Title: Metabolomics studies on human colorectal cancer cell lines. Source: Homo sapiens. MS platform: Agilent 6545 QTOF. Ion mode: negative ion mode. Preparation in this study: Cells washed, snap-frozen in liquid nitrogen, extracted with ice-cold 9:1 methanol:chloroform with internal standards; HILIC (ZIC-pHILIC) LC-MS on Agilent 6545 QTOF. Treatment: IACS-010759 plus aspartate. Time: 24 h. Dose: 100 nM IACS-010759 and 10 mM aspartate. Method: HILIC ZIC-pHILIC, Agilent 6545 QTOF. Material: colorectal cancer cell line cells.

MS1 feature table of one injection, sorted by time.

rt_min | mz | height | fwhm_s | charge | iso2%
19.70 | 257.029 | 3.5e3 | 30 | - | -
19.70 | 322.975 | 3.0e3 | 22 | - | -
19.70 | 361.145 | 2.8e3 | 26 | - | -
19.71 | 99.021 | 1.1e4 | 24 | - | -
19.71 | 141.034 | 6.6e3 | 25 | - | -
19.71 | 282.033 | 4.8e3 | 9 | - | -
19.71 | 217.029 | 3.5e3 | 24 | - | -
19.71 | 419.056 | 2.1e3 | 19 | - | -
19.72 | 217.011 | 4.1e3 | 22 | - | -
19.72 | 397.073 | 2.2e3 | 11 | - | -
19.73 | 97.030 | 6.7e3 | 24 | - | -
19.73 | 257.003 | 5.2e3 | 24 | - | -
19.75 | 162.065 | 3.9e3 | 27 | - | -
19.75 | 83.014 | 3.0e3 | 23 | - | -
19.75 | 73.040 | 2.7e3 | 22 | - | -
19.77 | 73.030 | 4.7e3 | 24 | - | -
19.77 | 156.959 | 2.4e3 | 12 | - | -
19.77 | 603.986 | 2.1e3 | 16 | - | -
19.78 | 155.066 | 4.5e3 | 28 | - | -
19.79 | 240.026 | 2.7e3 | 3 | - | -
19.81 | 417.094 | 3.6e3 | 5 | - | -
19.81 | 338.948 | 2.5e3 | 20 | - | -
19.81 | 272.978 | 2.4e3 | 13 | - | -
19.83 | 120.013 | 2.1e3 | 32 | - | -
19.84 | 257.925 | 2.1e3 | 29 | - | -
19.86 | 242.069 | 2.4e3 | 17 | - | -
19.88 | 156.960 | 2.3e3 | 13 | - | -
19.90 | 204.930 | 3.1e3 | 48 | - | -
19.91 | 204.913 | 5.8e3 | 53 | - | -
19.92 | 326.850 | 3.4e3 | 26 | - | -
19.93 | 156.945 | 4.9e3 | 24 | - | -
19.93 | 417.095 | 3.9e3 | 16 | - | -
19.95 | 394.997 | 2.1e3 | 37 | - | -
19.99 | 120.053 | 5.2e3 | 26 | - | -
20.00 | 258.940 | 3.7e3 | 28 | - | -
20.00 | 382.817 | 3.1e3 | 32 | - | -
20.01 | 464.762 | 2.5e3 | 41 | - | -
20.01 | 111.001 | 2.4e3 | 28 | - | -
20.01 | 257.924 | 2.3e3 | 9 | - | -
20.02 | 260.879 | 4.5e3 | 32 | - | -
20.02 | 482.984 | 2.7e3 | 9 | - | -
20.05 | 482.960 | 4.9e3 | 19 | - | -
20.05 | 241.964 | 2.5e3 | 16 | - | -
20.05 | 306.097 | 2.4e3 | 33 | - | -
20.13 | 199.954 | 2.6e3 | 65 | - | -
20.13 | 342.846 | 2.5e3 | 15 | - | -
20.15 | 588.073 | 2.3e3 | 20 | - | -
20.16 | 342.824 | 5.6e3 | 36 | - | -
20.17 | 174.972 | 2.4e3 | 17 | - | -
20.17 | 603.984 | 2.2e3 | 12 | - | -
20.22 | 138.956 | 4.5e3 | 102 | - | -
20.24 | 257.925 | 2.7e3 | 24 | - | -
20.24 | 342.846 | 2.3e3 | 30 | - | -
20.25 | 138.942 | 8.1e3 | 128 | - | -
20.25 | 480.736 | 3.2e3 | 101 | - | -
20.26 | 398.791 | 3.7e3 | 116 | - | -
20.26 | 358.821 | 2.8e3 | 16 | - | -
20.28 | 276.853 | 6.4e3 | 109 | - | -
20.30 | 244.985 | 2.1e3 | 3 | - | -
20.32 | 338.988 | 4.4e3 | 19 | - | -
20.33 | 222.886 | 2.1e3 | 46 | - | -
20.34 | 278.851 | 2.0e3 | 51 | - | -
20.37 | 358.821 | 3.0e3 | 7 | - | -
20.40 | 220.887 | 9.9e3 | 116 | - | -
20.41 | 442.016 | 2.1e3 | 19 | - | -
20.42 | 276.873 | 3.5e3 | 108 | - | -
20.43 | 560.898 | 3.7e3 | 14 | - | -
20.44 | 336.817 | 2.7e3 | 74 | - | -
20.45 | 360.797 | 2.7e3 | 74 | - | -
20.49 | 220.905 | 5.5e3 | 124 | - | -
20.50 | 72.981 | 3.3e3 | 85 | - | -
20.52 | 231.004 | 2.3e3 | 22 | - | -
20.53 | 352.098 | 2.2e3 | 14 | - | -
20.54 | 414.788 | 2.7e3 | 51 | - | -
20.54 | 458.754 | 2.1e3 | 71 | - | -
20.55 | 257.929 | 2.1e3 | 14 | - | -
20.57 | 394.998 | 2.1e3 | 43 | - | -
20.58 | 72.970 | 6.9e3 | 69 | - | -
20.58 | 78.977 | 2.5e3 | 16 | - | -
20.60 | 358.798 | 6.9e3 | 88 | - | -
20.60 | 414.765 | 4.5e3 | 79 | - | -
20.60 | 358.821 | 3.7e3 | 40 | - | -
20.61 | 120.053 | 4.5e3 | 32 | - | -
20.61 | 496.737 | 2.2e3 | 24 | - | -
20.62 | 129.020 | 4.9e3 | 19 | - | -
20.62 | 430.739 | 2.7e3 | 53 | - | -
20.63 | 160.965 | 1.0e4 | 87 | - | -
20.64 | 164.984 | 3.6e3 | 60 | - | -
20.66 | 374.795 | 3.0e3 | 44 | - | -
20.66 | 596.667 | 2.3e3 | 61 | - | -
20.66 | 197.975 | 2.1e3 | 72 | - | -
20.67 | 129.033 | 2.5e3 | 19 | - | -
20.69 | 85.030 | 5.3e3 | 20 | - | -
20.70 | 154.915 | 9.7e3 | 76 | - | -
20.70 | 374.772 | 5.9e3 | 66 | - | -
20.70 | 222.885 | 2.2e3 | 20 | - | -
20.72 | 496.710 | 3.9e3 | 71 | - | -
20.72 | 85.041 | 2.7e3 | 22 | - | -
20.75 | 111.022 | 4.2e3 | 13 | - | -
20.75 | 173.008 | 3.1e3 | 27 | - | -
20.75 | 560.899 | 3.0e3 | 6 | - | -
20.76 | 292.846 | 3.0e3 | 68 | - | -
20.77 | 352.098 | 2.1e3 | 10 | - | -
20.78 | 512.684 | 2.4e3 | 60 | - | -
20.78 | 238.878 | 2.3e3 | 37 | - | -
20.79 | 111.010 | 8.3e3 | 20 | 1 | -
20.79 | 603.985 | 2.6e3 | 3 | - | -
20.79 | 188.998 | 2.5e3 | 51 | - | -
20.80 | 294.825 | 2.5e3 | 61 | - | -
20.81 | 87.009 | 3.4e3 | 15 | - | -
20.82 | 292.827 | 6.0e3 | 68 | - | -
20.82 | 376.771 | 2.6e3 | 5 | - | -
20.82 | 496.735 | 2.2e3 | 9 | - | -
20.84 | 238.859 | 3.9e3 | 64 | - | -
20.84 | 134.917 | 2.3e3 | 26 | - | -
20.84 | 337.926 | 2.2e3 | 14 | - | -
20.85 | 96.960 | 8.1e3 | 26 | - | -
20.85 | 306.098 | 2.1e3 | 57 | - | -
20.87 | 111.022 | 3.3e3 | 11 | - | -
20.88 | 560.899 | 3.3e3 | 18 | - | -
20.90 | 283.264 | 2.8e3 | 237 | - | -
20.94 | 236.879 | 7.2e3 | 78 | - | -
20.94 | 174.957 | 3.1e3 | 26 | - | -
20.96 | 417.096 | 2.1e3 | 41 | - | -
20.99 | 258.941 | 3.3e3 | 10 | - | -
20.99 | 474.729 | 2.2e3 | 59 | - | -
20.99 | 352.098 | 2.0e3 | 5 | - | -
21.05 | 496.737 | 2.2e3 | 19 | - | -
21.07 | 162.949 | 2.7e3 | 47 | - | -
21.08 | 414.788 | 2.1e3 | 5 | - | -
21.14 | 116.973 | 7.4e3 | 79 | - | -
21.17 | 358.821 | 3.2e3 | 38 | - | -
21.17 | 174.959 | 2.6e3 | 5 | - | -
21.20 | 337.925 | 2.3e3 | 9 | - | -
21.22 | 560.900 | 3.3e3 | 19 | - | -
21.22 | 78.977 | 2.5e3 | 14 | - | -
21.26 | 342.846 | 2.6e3 | 46 | - | -
21.29 | 496.713 | 3.2e3 | 7 | - | -
21.31 | 257.924 | 2.1e3 | 18 | - | -
21.34 | 162.947 | 2.2e3 | 7 | - | -
21.35 | 96.990 | 3.6e3 | 6 | - | -
21.37 | 259.012 | 8.8e3 | 24 | - | -
21.37 | 144.991 | 2.3e3 | 95 | - | -
21.38 | 259.032 | 5.0e3 | 24 | - | -
21.38 | 603.987 | 2.1e3 | 7 | - | -
21.39 | 231.005 | 2.2e3 | 53 | - | -
21.39 | 326.849 | 2.1e3 | 16 | - | -
21.41 | 242.980 | 2.2e3 | 39 | - | -
21.41 | 464.762 | 2.1e3 | 53 | - | -
21.44 | 100.999 | 2.2e3 | 89 | - | -
21.47 | 144.975 | 3.3e3 | 73 | - | -
21.51 | 166.054 | 2.6e3 | 145 | - | -
21.51 | 281.003 | 2.2e3 | 153 | - | -
21.55 | 78.970 | 3.5e3 | 9 | - | -
21.56 | 352.097 | 3.0e3 | 32 | 1 | -
21.57 | 302.928 | 2.2e3 | 59 | - | -
21.61 | 100.986 | 3.7e3 | 47 | - | -
21.61 | 1047.904 | 3.4e3 | 133 | - | -
21.64 | 138.956 | 3.3e3 | 33 | - | -
21.67 | 120.053 | 4.9e3 | 14 | - | -
21.67 | 234.922 | 2.6e3 | 9 | - | -
21.67 | 257.924 | 2.5e3 | 6 | - | -
21.68 | 78.977 | 2.7e3 | 14 | - | -
21.68 | 579.053 | 2.1e3 | 5 | - | -
21.73 | 339.903 | 2.4e3 | 106 | - | -
21.74 | 337.926 | 2.3e3 | 11 | - | -
21.78 | 156.946 | 5.6e3 | 24 | - | -
21.78 | 326.851 | 3.3e3 | 59 | - | -
21.81 | 352.098 | 3.7e3 | 5 | 1 | -
21.82 | 579.026 | 6.1e3 | 19 | - | -
21.85 | 120.053 | 5.9e3 | 19 | - | -
21.86 | 603.987 | 2.0e3 | 11 | - | -
21.87 | 260.879 | 4.5e3 | 66 | - | -
21.88 | 337.905 | 5.0e3 | 116 | - | -
21.91 | 382.817 | 2.4e3 | 58 | - | -
21.92 | 313.929 | 2.9e3 | 11 | - | -
21.94 | 188.981 | 6.5e3 | 162 | - | -
21.94 | 242.980 | 2.3e3 | 48 | - | -
21.94 | 194.937 | 2.2e3 | 16 | - | -
22.00 | 96.990 | 5.3e3 | 16 | - | -
22.00 | 156.959 | 3.6e3 | 7 | - | -
22.01 | 204.913 | 5.8e3 | 91 | - | -
22.03 | 233.943 | 3.3e3 | 24 | - | -
22.03 | 163.988 | 2.4e3 | 35 | - | -
22.04 | 313.952 | 2.4e3 | 9 | - | -
22.06 | 244.906 | 3.9e3 | 89 | - | -
22.06 | 394.998 | 2.6e3 | 48 | - | -
22.08 | 86.012 | 4.3e3 | 126 | - | -
22.08 | 128.021 | 3.0e3 | 179 | - | -
22.10 | 257.925 | 2.6e3 | 24 | - | -
22.11 | 366.842 | 2.3e3 | 18 | - | -
22.11 | 139.014 | 2.3e3 | 54 | - | -
22.14 | 188.998 | 3.2e3 | 62 | - | -
22.14 | 560.900 | 3.1e3 | 5 | - | -
22.17 | 204.930 | 3.3e3 | 73 | - | -
22.19 | 96.990 | 4.9e3 | 7 | - | -
22.19 | 156.959 | 4.9e3 | 9 | - | -
22.20 | 337.926 | 2.7e3 | 50 | - | -
22.21 | 310.922 | 2.6e3 | 11 | - | -
22.22 | 293.891 | 2.2e3 | 16 | - | -
